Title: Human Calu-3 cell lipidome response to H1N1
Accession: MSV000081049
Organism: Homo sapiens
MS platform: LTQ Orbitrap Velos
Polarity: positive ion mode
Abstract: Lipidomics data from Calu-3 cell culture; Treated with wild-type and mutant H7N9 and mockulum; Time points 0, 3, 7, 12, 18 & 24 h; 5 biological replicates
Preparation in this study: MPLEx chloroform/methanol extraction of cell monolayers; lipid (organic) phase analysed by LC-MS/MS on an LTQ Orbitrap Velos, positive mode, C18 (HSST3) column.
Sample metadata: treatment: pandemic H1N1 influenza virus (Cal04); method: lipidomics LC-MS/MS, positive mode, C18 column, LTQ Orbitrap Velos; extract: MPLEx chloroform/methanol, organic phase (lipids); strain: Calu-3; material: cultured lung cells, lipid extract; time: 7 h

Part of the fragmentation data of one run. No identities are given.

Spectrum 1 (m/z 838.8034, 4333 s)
357.065 0.022
396.293 0.021
537.618 0.106
538.669 0.196
539.668 0.124
551.616 0.142
552.799 0.023
563.599 0.131
564.580 0.305
565.579 0.546
578.608 0.046
579.571 0.089
593.818 0.059
761.722 0.036
779.709 0.072
791.675 0.073
820.159 0.050
821.671 1.000
822.425 0.020

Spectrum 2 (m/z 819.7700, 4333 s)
95.085 0.101
97.100 0.331
98.954 0.022
99.092 0.023
103.074 0.051
109.100 0.067
111.115 0.193
121.099 0.029
123.116 0.025
125.131 0.043
137.130 0.030
138.143 0.023
149.161 0.027
159.865 0.026
184.071 0.460
185.077 0.028
194.063 0.021
196.944 0.025
215.261 0.031
257.244 1.000
313.272 0.048
371.378 0.024
380.950 0.021
444.261 0.020
447.038 0.029
447.069 0.030
469.899 0.023
510.252 0.025
551.497 0.044
563.528 0.100
617.544 0.028

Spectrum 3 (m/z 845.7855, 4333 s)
93.069 0.021
95.084 0.222
97.064 0.023
97.100 0.505
107.084 0.041
109.100 0.167
111.079 0.031
111.115 0.311
121.100 0.105
123.115 0.085
125.095 0.036
125.131 0.092
135.115 0.108
137.131 0.056
139.110 0.050
149.130 0.083
151.146 0.030
153.126 0.039
163.146 0.061
165.162 0.023
171.135 0.022
177.162 0.045
181.156 0.034
184.071 1.000
185.074 0.102
191.177 0.030
195.172 0.026
239.234 0.032
247.239 0.077
257.244 0.321
265.249 0.106
297.274 0.021
313.269 0.020
563.533 0.055
577.509 0.060
589.539 0.042

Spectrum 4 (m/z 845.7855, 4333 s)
321.252 0.070
563.575 0.721
577.545 0.188
589.602 1.000
603.659 0.040
827.882 0.023

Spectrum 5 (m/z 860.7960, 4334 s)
414.235 0.142
449.657 0.221
537.637 0.237
561.489 0.522
580.315 0.455
604.620 1.000
608.352 0.356
617.198 0.831
618.733 0.569
632.893 0.349
637.712 0.206
675.805 0.548
826.895 0.445
843.097 0.934
844.655 0.465

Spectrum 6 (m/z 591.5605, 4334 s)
93.069 0.044
95.084 0.343
96.088 0.057
97.100 1.000
98.103 0.217
107.084 0.052
109.100 0.208
110.103 0.046
111.115 0.398
112.119 0.110
121.100 0.130
122.102 0.020
123.115 0.104
124.118 0.021
125.131 0.068
126.134 0.024
135.115 0.124
136.118 0.023
137.130 0.044
149.131 0.075
151.146 0.031
163.146 0.031
165.160 0.024
177.161 0.021
247.238 0.033
265.249 0.051
266.254 0.021
323.292 0.028
430.949 0.030

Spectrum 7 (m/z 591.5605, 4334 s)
135.034 0.166
136.053 0.049
137.127 0.189
141.102 0.067
149.167 0.092
151.078 0.122
154.991 0.099
163.168 0.141
165.164 0.087
169.214 0.088
177.213 0.132
178.157 0.072
183.115 0.090
193.229 0.188
197.215 0.062
205.162 0.183
206.213 0.089
207.210 0.061
248.238 0.049
253.316 0.149
264.232 0.056
265.287 0.132
266.295 0.050
267.297 0.050
279.324 0.065
281.321 0.113
289.249 0.327
307.302 0.802
308.290 1.000
309.282 0.550
322.315 0.053
323.347 0.237
324.279 0.105
351.401 0.052
572.621 0.075
573.681 0.066

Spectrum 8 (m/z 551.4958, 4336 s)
95.084 1.000
97.100 0.302
109.100 0.700
111.115 0.096
123.115 0.374
125.131 0.052
137.131 0.144
151.146 0.047
165.161 0.052
221.223 0.055
239.233 0.246
383.139 0.028
439.197 0.074
495.258 0.076
551.494 0.722

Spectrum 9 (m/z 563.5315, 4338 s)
93.069 0.043
95.084 0.268
97.100 1.000
106.858 0.026
109.100 0.249
111.115 0.485
121.100 0.112
123.115 0.088
125.131 0.087
135.115 0.098
149.131 0.050
151.148 0.034
159.002 0.029
163.147 0.034
165.198 0.027
191.178 0.027
239.235 0.044
247.239 0.052
265.249 0.062
323.287 0.040
475.008 0.030
529.556 0.029
537.477 0.036
563.531 0.475

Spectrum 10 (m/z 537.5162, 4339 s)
113.091 0.083
123.097 0.050
127.171 0.120
137.125 0.065
141.122 0.160
141.956 0.021
151.152 0.036
155.147 0.234
169.181 0.103
183.190 0.094
207.197 0.021
211.208 0.044
225.149 0.459
239.116 0.150
253.266 0.078
257.304 0.085
263.234 0.306
281.222 1.000
282.175 0.110
297.308 0.443
298.181 0.053
309.320 0.042
487.180 0.028
504.169 0.111
505.048 0.052
519.031 0.079
520.170 0.347
521.322 0.077

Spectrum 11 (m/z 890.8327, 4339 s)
109.100 0.452
184.070 0.890
194.186 0.311
261.287 0.345
377.327 0.392
388.954 0.436
460.654 0.390
485.502 0.321
564.504 0.381
577.506 0.396
591.522 1.000

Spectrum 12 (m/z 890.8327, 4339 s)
477.300 0.025
544.300 0.022
563.599 0.112
564.593 0.055
565.712 0.161
574.397 0.021
577.500 0.324
587.679 0.094
589.554 0.225
590.663 0.299
591.642 0.742
592.646 0.094
593.889 0.045
603.656 0.069
605.557 0.096
607.624 0.035
616.679 0.087
617.621 0.223
618.628 0.026
631.670 0.026
632.803 0.038
634.437 0.034
635.605 0.037
639.467 0.030
653.585 0.023
747.667 0.027
828.153 0.026
832.111 0.029
832.977 0.073
845.964 0.040
855.201 0.023
856.583 0.036
861.896 0.031
872.765 0.091
873.953 1.000
874.838 0.024

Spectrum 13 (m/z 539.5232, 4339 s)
123.117 0.271
127.143 0.402
141.109 0.103
152.182 0.252
166.177 0.161
171.170 0.339
222.273 0.250
225.038 0.163
226.264 0.169
240.158 0.680
265.218 0.183
281.292 0.814
282.316 1.000
292.353 0.176
297.259 0.398
298.351 0.418
503.374 0.131
520.980 0.504

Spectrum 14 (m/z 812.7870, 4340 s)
184.139 0.087
261.318 0.077
264.321 0.104
347.341 0.147
423.255 0.104
436.483 0.108
466.115 0.087
474.313 0.260
487.412 0.075
488.291 0.255
489.362 0.062
502.496 0.069
504.269 0.133
535.683 0.068
537.597 0.085
539.769 0.131
566.755 0.063
570.621 0.119
588.241 0.096
602.982 0.204
614.584 0.166
627.709 0.157
682.042 0.074
699.773 0.121
712.113 0.106
729.016 0.197
752.730 0.282
755.043 0.121
765.868 0.115
766.910 0.207
769.566 0.142
777.859 0.081
783.261 0.178
784.810 0.270
794.630 1.000
795.871 0.223

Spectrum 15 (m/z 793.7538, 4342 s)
167.071 0.147
184.018 0.091
264.115 0.058
346.379 0.190
406.280 0.096
424.319 0.139
463.323 0.111
502.164 0.199
508.388 0.112
547.634 0.081
548.465 0.184
549.337 0.207
565.207 0.273
585.611 0.110
587.679 0.096
597.330 0.112
609.477 0.101
612.753 0.064
642.864 0.207
647.775 0.180
681.393 0.228
682.576 0.083
691.904 0.111
705.806 0.201
708.811 0.092
723.841 0.151
734.820 0.141
735.568 0.053
740.308 0.217
750.585 0.053
751.852 0.074
764.477 0.104
766.931 0.139
775.696 1.000

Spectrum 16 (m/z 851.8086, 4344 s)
184.007 0.142
207.168 0.074
223.179 0.118
293.100 0.085
350.279 0.082
491.701 0.104
545.415 0.085
566.785 0.088
579.925 0.235
595.577 0.265
597.956 0.287
685.094 0.079
712.581 0.360
724.420 0.074
740.852 0.227
741.956 0.155
769.736 0.113
770.729 0.065
782.053 0.236
793.664 0.842
794.847 0.103
796.600 0.138
809.568 0.076
821.544 0.237
834.969 1.000
836.096 0.099

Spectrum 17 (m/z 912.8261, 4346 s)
321.725 0.046
392.403 0.050
533.417 0.079
549.661 0.038
552.633 0.053
573.603 0.090
574.567 0.064
577.675 0.047
599.563 0.261
600.653 0.376
601.653 0.097
602.642 0.433
605.656 0.179
606.584 0.072
608.499 0.085
627.800 0.972
628.624 1.000
629.683 0.494
630.729 0.477
633.869 0.081
634.914 0.048
641.753 0.045
642.701 0.108
655.755 0.397
656.640 0.236
657.688 0.157
683.685 0.150
684.834 0.059
754.807 0.040
800.985 0.052
853.802 0.043
880.691 0.037
884.901 0.040
894.127 0.194
895.307 0.091
911.304 0.130

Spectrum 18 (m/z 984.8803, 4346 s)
93.069 0.061
95.084 0.326
97.100 0.136
107.084 0.068
109.100 0.213
111.115 0.081
121.100 0.187
123.115 0.128
133.099 0.043
135.115 0.166
137.131 0.068
147.115 0.024
149.130 0.096
151.146 0.048
163.146 0.053
165.162 0.035
175.145 0.024
177.161 0.026
247.238 0.079
263.234 0.059
265.249 0.223
293.281 0.022
339.285 0.058
347.326 0.062
349.342 0.069
575.495 0.101
601.511 0.297
603.526 0.459
629.540 0.097
631.557 0.083
657.571 0.127
659.587 0.091
685.603 1.000
687.619 0.308
711.618 0.054
713.636 0.068

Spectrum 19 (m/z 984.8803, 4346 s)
575.551 0.059
577.592 0.022
601.511 0.271
603.585 0.328
629.569 0.099
631.699 0.079
657.578 0.135
659.709 0.062
663.646 0.024
685.659 1.000
687.660 0.194
711.743 0.048
713.749 0.054
949.889 0.086
967.913 0.722

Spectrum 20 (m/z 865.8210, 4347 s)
184.081 0.050
537.761 0.067
551.565 0.274
552.624 0.118
563.692 0.090
564.728 0.336
565.666 0.474
566.588 0.760
567.597 0.237
568.598 0.129
577.642 0.153
578.581 0.441
579.570 0.162
580.645 0.102
590.515 0.209
591.601 0.523
592.678 0.660
593.656 0.044
594.763 0.137
595.691 0.047
605.589 0.139
606.753 0.085
770.127 0.077
783.050 0.045
794.754 0.083
806.463 0.049
807.874 0.093
810.833 0.047
823.858 0.050
829.320 0.062
830.831 0.090
835.845 0.053
838.076 0.092
846.690 0.055
847.785 0.441
848.907 1.000

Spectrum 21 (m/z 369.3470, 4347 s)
95.084 0.098
97.100 0.038
105.069 0.026
107.084 0.035
109.100 0.134
111.115 0.035
119.084 0.032
121.100 0.064
123.115 0.072
133.099 0.056
135.115 0.183
137.131 0.033
147.115 0.246
149.130 0.102
161.130 0.234
163.146 0.054
175.146 0.107
177.161 0.029
189.161 0.082
193.192 0.027
201.161 0.045
203.176 0.073
205.192 0.042
215.176 0.086
217.192 0.037
219.208 0.035
229.192 0.051
233.223 0.061
243.207 0.090
245.223 0.023
247.239 0.047
257.223 0.066
259.238 0.091
273.254 0.056
287.269 0.065
369.347 1.000

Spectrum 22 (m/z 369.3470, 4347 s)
95.036 0.082
109.079 0.091
121.108 0.087
135.052 0.425
147.064 0.367
149.072 0.291
161.066 0.573
163.087 0.159
165.123 0.107
175.078 0.294
177.162 0.083
179.129 0.150
187.192 0.087
189.128 0.425
193.232 0.123
201.201 0.153
203.137 0.501
205.210 0.212
215.120 0.484
217.113 0.241
219.221 0.265
229.200 0.322
233.166 0.676
243.150 1.000
245.204 0.203
247.198 0.315
257.191 0.527
259.179 0.679
261.207 0.097
271.192 0.143
273.307 0.462
285.287 0.162
287.203 0.786
299.238 0.162
313.299 0.208
327.163 0.108

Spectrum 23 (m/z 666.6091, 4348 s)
157.973 0.094
159.151 0.072
183.975 0.160
278.106 0.067
309.274 0.082
312.204 0.057
325.215 0.107
336.245 0.079
355.166 0.085
356.243 0.130
379.161 0.065
381.340 0.108
396.328 0.058
397.201 0.179
426.425 0.096
494.276 0.088
525.416 0.063
529.578 0.067
530.980 0.130
546.337 0.126
550.770 0.124
554.880 0.058
571.356 0.214
585.476 0.239
590.438 0.132
606.366 0.135
607.818 0.093
608.886 0.571
609.824 0.609
610.469 0.704
631.595 0.122
634.572 0.064
639.694 0.102
648.664 0.718
649.592 1.000
650.679 0.114

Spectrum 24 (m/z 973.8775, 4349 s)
307.214 0.264
311.031 0.408
442.044 0.271
465.567 0.674
519.672 0.356
576.610 0.435
589.610 0.652
599.308 0.330
608.926 0.288
619.860 0.409
642.623 0.366
645.821 0.448
646.758 0.252
659.871 0.597
667.632 0.423
675.803 0.290
688.614 0.243
689.498 0.339
690.643 0.256
692.620 0.275
703.638 0.476
705.826 0.941
753.243 0.304
757.717 0.326
762.933 0.284
833.703 0.427
875.629 0.309
930.110 0.311
931.480 0.246
935.026 0.474
937.001 0.343
937.966 0.287
941.209 0.649
955.485 1.000
956.276 0.755
963.165 0.354

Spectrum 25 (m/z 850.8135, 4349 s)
95.085 0.094
97.100 0.075
109.100 0.074
153.885 0.055
182.779 0.054
184.071 1.000
185.075 0.096
218.068 0.054
235.743 0.061
239.233 0.096
268.181 0.056
398.865 0.062
437.971 0.061
503.440 0.052
510.271 0.051
551.498 0.131
552.499 0.236
577.508 0.212
578.512 0.404
630.932 0.067
719.583 0.061

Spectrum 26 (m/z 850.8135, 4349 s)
184.174 0.177
457.772 0.114
524.718 0.126
547.537 0.037
548.631 0.060
550.743 0.162
551.676 0.065
552.795 0.874
565.469 0.050
577.709 1.000
578.638 0.769
580.615 0.434
585.585 0.229
609.500 0.037
615.605 0.029
667.519 0.058
669.827 0.072
695.811 0.047
728.203 0.049
739.756 0.038
769.900 0.110
793.757 0.315
808.131 0.138
809.108 0.219
809.969 0.114
819.763 0.057
820.404 0.102
833.977 0.290
834.916 0.766
836.024 0.111
846.503 0.129

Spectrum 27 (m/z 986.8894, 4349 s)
93.069 0.090
95.084 0.545
96.088 0.146
97.100 0.201
107.084 0.109
109.100 0.465
110.103 0.127
111.115 0.102
121.100 0.308
123.115 0.236
135.115 0.236
136.118 0.081
137.130 0.098
149.130 0.133
263.232 0.143
265.249 0.253
266.253 0.145
349.341 0.094
350.344 0.075
577.499 0.080
601.508 0.119
602.514 0.479
603.518 0.433
604.530 0.272
605.532 0.238
630.542 0.080
633.563 0.073
658.577 0.119
659.579 0.139
685.603 0.202
686.605 0.818
687.610 1.000
688.624 0.404
689.626 0.516
713.623 0.091
715.651 0.096

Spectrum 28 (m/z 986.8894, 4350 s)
575.593 0.032
576.704 0.042
577.581 0.035
601.539 0.085
602.575 0.260
603.591 0.287
604.637 0.150
605.643 0.123
629.653 0.030
630.648 0.046
631.596 0.067
632.668 0.032
633.612 0.030
657.642 0.029
658.766 0.075
659.627 0.068
660.637 0.036
661.702 0.061
685.781 0.161
686.681 0.453
687.684 0.644
688.698 0.159
689.733 0.234
712.746 0.039
713.820 0.063
714.888 0.048
715.844 0.045
951.075 0.035
951.969 0.152
968.999 0.228
969.941 1.000

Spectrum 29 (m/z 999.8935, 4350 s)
280.299 0.129
308.377 0.153
329.014 0.107
406.452 0.241
420.437 0.363
448.662 0.217
508.593 0.134
551.658 0.115
594.212 0.110
616.832 0.127
630.794 0.362
631.680 0.183
645.072 0.242
645.865 0.110
671.684 0.107
685.379 0.109
692.560 0.127
705.960 0.124
714.734 0.202
729.720 0.106
731.417 0.111
883.203 0.161
910.195 0.106
917.402 0.173
921.985 0.151
925.597 0.151
937.771 0.208
939.967 0.631
960.192 0.114
963.880 0.281
967.131 0.194
971.161 0.196
981.064 1.000
981.950 0.710
983.024 0.277
983.927 0.356

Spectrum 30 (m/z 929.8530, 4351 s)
93.069 0.039
95.084 0.291
97.064 0.026
97.100 0.112
107.084 0.027
109.100 0.163
111.115 0.073
120.061 0.025
121.100 0.145
123.115 0.115
135.115 0.131
137.130 0.040
149.131 0.043
163.146 0.034
184.071 0.452
204.889 0.022
247.237 0.046
265.249 0.166
293.279 0.050
339.289 0.026
341.300 0.033
508.504 0.027
575.490 0.033
577.507 0.074
603.526 0.541
605.540 0.121
612.336 0.023
613.371 0.023
629.536 0.140
629.837 0.027
631.556 1.000
633.568 0.090
657.574 0.153
659.590 0.046
810.801 0.024
834.909 0.025

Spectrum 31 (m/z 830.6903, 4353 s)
184.005 1.000
479.743 0.091
490.247 0.061
518.182 0.020
534.806 0.041
537.545 0.048
577.642 0.050
689.522 0.053
771.765 0.089
772.398 0.107
813.581 0.047

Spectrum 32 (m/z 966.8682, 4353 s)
589.586 0.041
598.805 0.028
617.668 0.111
619.713 0.076
620.655 0.205
621.606 0.173
627.568 0.033
639.765 0.031
654.777 0.022
655.721 0.034
667.732 0.048
669.702 0.024
680.644 0.046
681.692 0.075
682.697 0.077
683.777 0.109
684.790 0.032
685.650 0.026
708.732 0.049
709.687 0.058
711.028 0.025
711.941 0.023
948.052 0.027
949.877 1.000

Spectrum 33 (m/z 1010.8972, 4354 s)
93.069 0.181
95.084 0.727
97.100 0.268
105.069 0.096
107.084 0.182
109.100 0.550
111.115 0.133
119.084 0.105
121.100 0.403
123.115 0.340
133.099 0.106
135.115 0.361
137.131 0.144
147.115 0.103
149.130 0.208
151.146 0.097
161.130 0.105
163.146 0.149
175.146 0.101
177.161 0.077
247.238 0.091
263.233 0.246
265.249 0.259
339.285 0.099
349.342 0.076
375.357 0.104
599.495 0.206
601.510 0.686
603.526 0.138
627.525 0.334
629.542 0.256
683.588 0.195
685.603 0.284
687.619 0.249
711.619 0.944
713.635 1.000

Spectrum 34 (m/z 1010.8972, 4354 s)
599.560 0.080
601.656 0.169
603.557 0.035
627.599 0.114
629.621 0.075
631.664 0.022
655.691 0.021
657.611 0.023
683.752 0.059
685.646 0.081
687.676 0.096
709.635 0.022
711.677 0.377
713.696 0.230
715.688 0.031
975.942 0.102
993.220 0.050
993.976 1.000
994.697 0.029

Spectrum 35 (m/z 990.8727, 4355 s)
595.595 0.106
597.552 0.115
599.589 0.101
621.344 0.117
623.607 0.775
624.565 0.442
625.543 0.343
626.662 0.159
627.688 0.087
645.748 0.193
651.656 0.170
652.739 0.053
653.586 0.131
679.716 0.274
680.777 0.048
681.659 0.174
682.700 0.058
683.618 0.059
684.539 0.049
685.690 0.088
687.832 0.080
705.586 0.133
706.641 0.082
707.633 1.000
708.708 0.551
709.666 0.931
710.706 0.271
733.703 0.101
734.693 0.142
735.726 0.172
736.671 0.079
737.590 0.049
756.649 0.044
972.069 0.130
973.261 0.257
973.968 0.146

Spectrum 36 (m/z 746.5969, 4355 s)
183.976 1.000
184.986 0.024
547.370 0.035
605.581 0.124
728.682 0.059
729.676 0.039

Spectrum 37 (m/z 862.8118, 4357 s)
239.146 0.448
307.255 0.209
307.958 0.134
470.551 0.365
552.766 0.409
575.556 0.081
580.701 0.280
591.878 0.233
593.674 0.452
594.469 0.233
604.766 0.375
606.929 0.501
607.628 0.162
677.620 0.342
678.592 0.102
679.806 0.495
690.424 0.368
692.610 0.261
695.578 0.389
742.513 0.230
751.007 0.282
761.228 0.515
762.037 0.348
800.734 0.554
803.707 0.558
804.592 0.141
807.602 0.571
817.906 0.154
819.914 0.402
827.933 0.435
829.206 0.431
831.127 0.244
844.869 1.000
845.921 0.800

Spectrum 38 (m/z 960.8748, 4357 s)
93.069 0.143
95.084 0.667
96.088 0.190
97.100 0.415
107.084 0.174
109.100 0.594
111.115 0.155
121.100 0.321
123.115 0.380
135.115 0.306
137.131 0.188
149.130 0.163
265.249 0.154
266.253 0.158
575.491 0.216
576.499 0.520
577.504 0.429
579.516 0.158
602.512 0.177
603.522 0.211
604.528 0.289
605.533 0.206
631.549 0.140
632.559 0.230
633.562 0.222
634.576 0.137
658.574 0.186
659.583 0.317
660.591 0.675
661.595 1.000
662.609 0.482
663.612 0.625
686.608 0.335
687.612 0.602
688.623 0.165
689.628 0.272

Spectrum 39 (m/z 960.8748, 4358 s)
573.627 0.024
575.583 0.089
576.534 0.172
577.595 0.175
578.545 0.101
601.482 0.035
602.492 0.077
603.612 0.201
604.715 0.051
605.701 0.119
607.641 0.043
630.689 0.025
631.634 0.122
632.729 0.112
633.642 0.091
634.698 0.102
635.740 0.076
657.572 0.035
658.858 0.190
659.681 0.129
660.742 0.215
661.670 0.465
662.766 0.344
663.836 0.298
665.067 0.039
685.714 0.033
686.764 0.150
687.769 0.238
688.842 0.111
689.745 0.081
690.674 0.028
925.367 0.029
925.975 0.121
943.053 0.190
943.905 1.000
945.035 0.038

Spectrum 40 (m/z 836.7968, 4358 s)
529.267 0.783
539.355 0.391
569.843 0.541
579.470 0.176
580.423 0.231
639.522 0.218
643.458 0.681
668.752 0.650
724.933 0.774
726.107 0.334
755.534 0.753
756.532 0.303
795.031 0.302
795.749 0.279
805.867 0.264
807.154 0.966
817.277 0.456
818.492 1.000
824.184 0.250
830.779 0.679
